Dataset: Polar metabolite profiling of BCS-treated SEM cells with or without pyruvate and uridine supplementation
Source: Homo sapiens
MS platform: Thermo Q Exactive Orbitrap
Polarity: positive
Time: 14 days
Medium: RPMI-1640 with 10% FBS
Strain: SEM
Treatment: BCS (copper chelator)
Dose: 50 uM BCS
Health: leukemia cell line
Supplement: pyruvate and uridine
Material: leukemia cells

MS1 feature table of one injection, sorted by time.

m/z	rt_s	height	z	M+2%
844.939	257	4.7e4	-	-
119.085	257	4.6e4	-	-
146.044	257	4.6e4	-	-
414.233	257	4.6e4	-	-
406.013	257	3.7e4	-	-
130.050	258	3.5e5	-	-
155.081	258	2.0e5	-	-
157.049	258	8.2e4	-	-
207.159	258	6.7e4	-	-
355.004	258	6.4e4	-	-
252.188	258	5.6e4	-	-
418.945	258	5.2e4	-	-
212.954	258	5.0e4	-	-
139.050	258	5.0e4	-	-
648.457	258	4.7e4	-	-
841.939	260	3.8e5	-	-
127.039	260	2.5e5	-	-
158.190	260	1.8e5	-	-
90.108	260	7.0e4	-	-
292.072	260	4.7e4	-	-
294.053	260	4.3e4	-	-
156.138	260	3.9e4	-	-
446.223	261	7.5e4	-	-
109.101	261	4.8e4	-	-
198.112	261	3.7e4	-	-
197.153	261	3.7e4	-	-
297.241	263	5.5e4	-	-
168.138	263	4.3e4	-	-
245.193	263	4.0e4	-	-
335.004	264	1.3e5	-	-
293.195	264	8.9e4	-	-
133.086	264	6.3e4	-	-
337.002	264	5.2e4	-	-
143.106	264	4.2e4	-	-
179.127	264	4.1e4	-	-
569.170	266	7.7e4	-	-
570.045	266	6.7e4	-	-
143.081	267	3.1e5	-	-
137.058	267	2.6e5	-	-
90.107	267	6.9e4	-	-
382.980	267	5.5e4	-	-
354.334	267	5.0e4	-	-
475.011	267	4.9e4	-	-
326.252	267	4.5e4	-	-
468.386	267	3.8e4	-	-
172.141	267	3.7e4	-	-
125.096	269	4.9e4	-	-
199.096	269	4.6e4	-	-
200.037	269	4.4e4	-	-
203.055	270	4.8e4	-	-
212.100	270	4.7e4	-	-
871.933	270	3.7e4	-	-
223.169	270	3.7e4	-	-
141.113	272	7.7e4	-	-
116.070	272	5.8e4	-	-
759.212	272	5.2e4	-	-
111.080	272	4.7e4	-	-
203.061	272	4.5e4	-	-
175.082	272	4.1e4	-	-
290.122	273	7.2e4	-	-
84.044	273	5.0e4	-	-
189.196	273	4.2e4	-	-
186.148	273	4.1e4	-	-
135.117	273	4.0e4	-	-
215.102	273	3.6e4	-	-
338.340	274	3.9e5	-	-
210.133	274	2.4e5	-	-
199.983	274	2.0e5	-	-
202.107	274	1.4e5	-	-
247.114	274	1.1e5	-	-
381.990	274	1.0e5	-	-
122.005	274	8.4e4	-	-
173.092	274	5.4e4	-	-
198.185	274	5.4e4	-	-
171.101	274	5.0e4	-	-
450.971	274	5.0e4	-	-
150.000	276	1.1e5	-	-
492.984	276	8.3e4	-	-
195.137	276	5.8e4	-	-
193.158	276	5.7e4	-	-
146.117	276	5.5e4	-	-
71.085	276	5.3e4	-	-
515.410	276	4.5e4	-	-
538.162	276	4.1e4	-	-
90.218	276	4.0e4	-	-
185.153	276	3.7e4	-	-
210.042	277	6.0e4	-	-
115.086	277	4.9e4	-	-
112.075	277	3.9e4	-	-
281.098	279	1.9e5	-	-
218.138	279	9.4e4	-	-
414.073	279	7.1e4	-	-
221.138	279	6.4e4	-	-
81.044	279	5.9e4	-	-
350.001	280	2.4e5	-	-
239.065	280	1.5e5	-	-
279.092	280	6.7e4	-	-
172.169	280	5.1e4	-	-
245.193	280	4.5e4	-	-
144.065	280	3.9e4	-	-
276.195	280	3.7e4	-	-
576.002	282	6.3e4	-	-
432.276	282	4.2e4	-	-
107.070	282	4.1e4	-	-
369.000	283	1.3e5	-	-
414.221	283	9.8e4	-	-
90.108	283	9.1e4	-	-
414.983	283	8.3e4	-	-
482.402	283	6.1e4	-	-
142.086	283	5.2e4	-	-
130.122	283	5.1e4	-	-
368.423	283	5.0e4	-	-
71.085	283	4.9e4	-	-
184.006	285	2.2e5	-	-
382.014	285	5.6e4	-	-
393.289	285	5.2e4	-	-
328.009	285	5.1e4	-	-
137.096	285	4.6e4	-	-
279.179	285	3.9e4	-	-
191.027	285	3.7e4	-	-
241.154	286	1.2e5	-	-
413.787	286	8.7e4	-	-
368.262	286	5.1e4	-	-
120.065	288	3.8e5	-	-
113.034	288	3.8e5	1	-
344.225	288	6.2e4	-	-
90.055	288	5.3e4	-	-
253.179	288	5.2e4	-	-
760.951	288	4.6e4	-	-
294.205	288	4.3e4	-	-
240.152	288	4.0e4	-	-
127.075	288	3.8e4	-	-
216.122	288	3.7e4	-	-
158.117	289	2.0e5	-	-
201.087	289	1.1e5	-	-
403.003	289	5.4e4	-	-
193.083	291	1.4e5	-	-
245.076	291	1.4e5	-	-
159.076	291	8.4e4	-	-
245.094	291	6.9e4	-	-
383.215	291	5.2e4	-	-
212.100	291	4.5e4	-	-
142.122	291	4.1e4	-	-
351.998	291	3.7e4	-	-
196.126	292	6.2e4	-	-
294.053	292	4.3e4	-	-
177.112	292	3.7e4	-	-
283.174	292	3.6e4	-	-
354.012	293	5.0e4	-	-
293.174	293	4.1e4	-	-
125.071	295	1.9e5	-	-
111.081	295	1.7e5	-	-
71.085	295	5.0e4	-	-
169.018	295	5.0e4	-	-
152.070	295	4.6e4	-	-
200.128	295	4.0e4	-	-
201.112	296	5.6e4	-	-
202.016	296	5.1e4	-	-
356.278	296	4.6e4	-	-
353.021	298	6.7e4	-	-
294.226	298	4.7e4	-	-
187.096	298	4.2e4	-	-
414.227	299	1.6e5	-	-
414.065	299	7.1e4	-	-
183.137	299	5.4e4	-	-
261.241	299	5.1e4	-	-
221.138	299	4.7e4	-	-
90.218	299	4.5e4	-	-
814.966	301	7.1e4	-	-
203.061	301	4.8e4	-	-
148.057	301	4.4e4	-	-
562.054	302	9.9e4	-	-
178.117	302	9.5e4	-	-
217.139	302	7.5e4	-	-
611.178	302	6.8e4	-	-
188.128	302	4.1e4	-	-
89.996	304	4.3e5	-	-
111.081	304	4.1e5	-	-
103.500	304	2.2e5	-	-
572.081	304	2.1e5	-	-
231.097	304	2.0e5	-	-
413.781	304	1.6e5	-	-
118.065	304	1.3e5	-	-
103.054	304	8.7e4	-	-
792.943	304	8.0e4	-	-
129.109	304	7.3e4	-	-
114.072	304	7.1e4	-	-
414.073	304	6.4e4	-	-
335.104	304	6.3e4	-	-
870.938	304	5.8e4	-	-
190.086	304	5.3e4	-	-
279.179	304	5.0e4	-	-
151.060	304	4.6e4	-	-
176.051	304	4.2e4	-	-
141.065	304	3.7e4	-	-
544.032	305	2.2e5	-	-
157.169	305	1.3e5	-	-
98.077	305	5.8e4	-	-
140.079	307	2.3e5	-	-
158.089	307	2.1e5	-	-
415.970	307	1.1e5	-	-
199.116	307	9.0e4	-	-
131.049	307	8.4e4	-	-
174.106	307	8.1e4	-	-
152.128	307	6.2e4	-	-
186.076	307	4.7e4	-	-
125.096	307	4.4e4	-	-
132.065	307	4.0e4	-	-
135.117	307	3.9e4	-	-
185.092	308	4.1e5	-	-
379.970	308	3.2e5	-	-
413.942	308	1.1e5	-	-
414.098	308	7.1e4	-	-
191.027	308	4.8e4	-	-
151.111	308	4.8e4	-	-
760.211	308	4.8e4	-	-
111.081	310	3.7e5	-	-
176.121	310	1.5e5	-	-
176.119	310	1.2e5	-	-
169.084	310	1.1e5	-	-
129.110	310	6.4e4	-	-
144.174	310	5.2e4	-	-
294.115	310	4.9e4	-	-
152.107	310	4.6e4	-	-
168.093	310	4.2e4	-	-
362.971	311	6.0e4	-	-
233.174	311	6.0e4	-	-
421.321	311	5.6e4	-	-
166.071	311	4.7e4	-	-
211.132	311	3.8e4	-	-
380.983	312	6.7e4	-	-
184.096	312	6.5e4	-	-
398.008	312	6.3e4	-	-
98.984	312	6.0e4	-	-
164.143	312	5.9e4	-	-
414.090	312	5.7e4	-	-
157.060	312	5.3e4	-	-
195.137	312	3.9e4	-	-
154.049	312	3.8e4	-	-
414.057	314	1.6e5	-	-
202.071	314	1.6e5	-	-
778.963	314	7.5e4	-	-
545.036	314	6.3e4	-	-
108.044	314	4.6e4	-	-
459.973	315	6.7e4	-	-
194.084	315	4.2e4	-	-
133.101	315	3.9e4	-	-
112.039	315	3.7e4	-	-
413.966	317	4.7e5	-	-
442.035	317	1.5e5	-	-
189.196	317	5.2e4	-	-
123.080	318	1.2e5	-	-
173.092	320	3.2e5	-	-
274.274	320	4.4e4	-	-
344.225	320	4.1e4	-	-
179.106	320	3.8e4	-	-
293.174	323	4.3e4	-	-
198.148	324	4.8e4	-	-
417.995	326	2.9e5	-	-
830.896	326	6.0e4	-	-
123.099	326	5.6e4	-	-
212.149	326	4.0e4	-	-
168.015	327	4.7e4	-	-
203.102	327	4.7e4	-	-
237.196	327	3.8e4	-	-
413.958	329	2.6e5	-	-
413.774	329	1.3e5	-	-
326.251	329	6.5e4	-	-
98.984	329	6.2e4	-	-
116.143	329	4.6e4	-	-
354.334	329	3.9e4	-	-
200.164	329	3.9e4	-	-
81.044	329	3.8e4	-	-
414.041	330	4.5e5	-	-
813.968	330	2.7e5	-	-
414.977	330	1.8e5	-	-
103.750	330	5.4e4	-	-
400.240	330	3.8e4	-	-
169.972	330	3.7e4	-	-
144.101	333	7.9e4	-	-
175.090	333	6.4e4	-	-
200.037	333	4.4e4	-	-
584.018	334	7.0e4	-	-
155.070	334	5.5e4	-	-
482.403	334	4.7e4	-	-
159.112	334	3.8e4	-	-
89.996	336	5.0e5	-	-
396.977	336	3.3e5	-	-
103.500	336	2.5e5	-	-
380.962	336	1.7e5	-	-
89.995	336	1.6e5	-	-
182.190	336	1.6e5	-	-
90.108	336	1.5e5	-	-
350.984	336	1.5e5	-	-
582.022	336	1.1e5	-	-
392.982	336	8.4e4	-	-
395.992	336	8.0e4	-	-
398.008	336	6.1e4	-	-
90.218	336	5.8e4	-	-
261.241	336	4.3e4	-	-
214.032	336	3.7e4	-	-
428.019	337	6.7e4	-	-
187.096	337	4.6e4	-	-
279.179	337	4.3e4	-	-
192.086	339	1.3e5	-	-
511.137	339	1.1e5	-	-
320.044	339	6.3e4	-	-
528.073	340	4.9e5	1	-
535.090	340	3.7e5	1	-
275.087	340	3.3e5	-	-
309.125	340	3.2e5	-	-
398.974	340	2.3e5	-	-
454.052	340	2.0e5	-	-
160.042	340	1.7e5	-	-
198.087	340	1.1e5	-	-
239.065	340	1.0e5	-	-
165.995	340	7.8e4	-	-
354.011	340	7.2e4	-	-
302.988	340	7.1e4	-	-
260.076	340	4.8e4	-	-
431.091	342	5.3e5	1	-
146.980	342	2.9e5	-	-
153.042	342	2.8e5	-	-
403.003	342	2.4e5	-	-
438.058	342	2.3e5	-	-
394.014	342	1.6e5	-	-
697.013	342	9.7e4	-	-
215.066	342	7.2e4	-	-
760.951	342	6.9e4	-	-
164.055	342	5.8e4	-	-
173.128	342	5.1e4	-	-
128.045	342	4.8e4	-	-
242.065	342	4.5e4	-	-
108.044	342	4.4e4	-	-
631.798	343	2.7e5	-	-
348.993	343	2.6e5	-	-
382.999	343	2.3e5	1	-
141.065	343	1.7e5	-	-
346.977	343	1.5e5	-	-
140.016	343	1.1e5	-	-
201.052	343	6.8e4	-	-
285.070	343	6.6e4	-	-
406.013	343	6.0e4	-	-
103.955	343	5.9e4	-	-
124.021	343	5.6e4	-	-
171.076	343	5.5e4	-	-
338.017	343	5.2e4	-	-
200.037	343	5.1e4	-	-
94.065	343	5.1e4	-	-
648.457	343	4.8e4	-	-
155.081	345	2.1e5	-	-
271.038	345	2.0e5	-	-
150.000	345	1.7e5	-	-
353.004	345	1.6e5	-	-
293.040	345	1.4e5	-	-
672.826	345	1.2e5	-	-
363.025	345	1.1e5	-	-
320.998	345	9.2e4	-	-
332.998	345	6.9e4	-	-
382.014	345	6.1e4	-	-
526.020	345	5.5e4	-	-
128.107	345	3.8e4	-	-
287.086	346	2.6e5	-	-
209.091	346	2.6e5	-	-
266.087	346	2.5e5	-	-
760.575	346	1.5e5	-	-
122.005	346	8.7e4	-	-
90.547	346	8.3e4	-	-
151.008	346	6.5e4	-	-
786.591	346	6.2e4	-	-
192.065	346	5.8e4	-	-
197.044	346	5.5e4	-	-
169.018	346	5.2e4	-	-
162.112	346	5.1e4	-	-
137.096	346	5.1e4	-	-
188.091	346	4.8e4	-	-
215.054	348	3.8e5	1	-
732.997	348	1.6e5	-	-
163.071	348	1.5e5	-	-
289.136	348	1.1e5	-	-
252.049	348	8.0e4	-	-
128.058	348	7.7e4	-	-
142.086	348	7.3e4	-	-
151.111	348	6.8e4	-	-
112.039	348	6.6e4	-	-
186.076	348	6.1e4	-	-
496.937	348	5.6e4	-	-
448.348	348	5.3e4	-	-
175.148	348	5.1e4	-	-
177.054	348	4.7e4	-	-
213.148	348	3.8e4	-	-
198.148	349	8.9e4	-	-
123.013	349	6.6e4	-	-
195.137	349	6.5e4	-	-
147.091	349	6.4e4	-	-
136.075	349	6.0e4	-	-
383.215	349	5.9e4	-	-
198.185	349	5.7e4	-	-
202.034	349	5.4e4	-	-
681.475	349	5.3e4	-	-
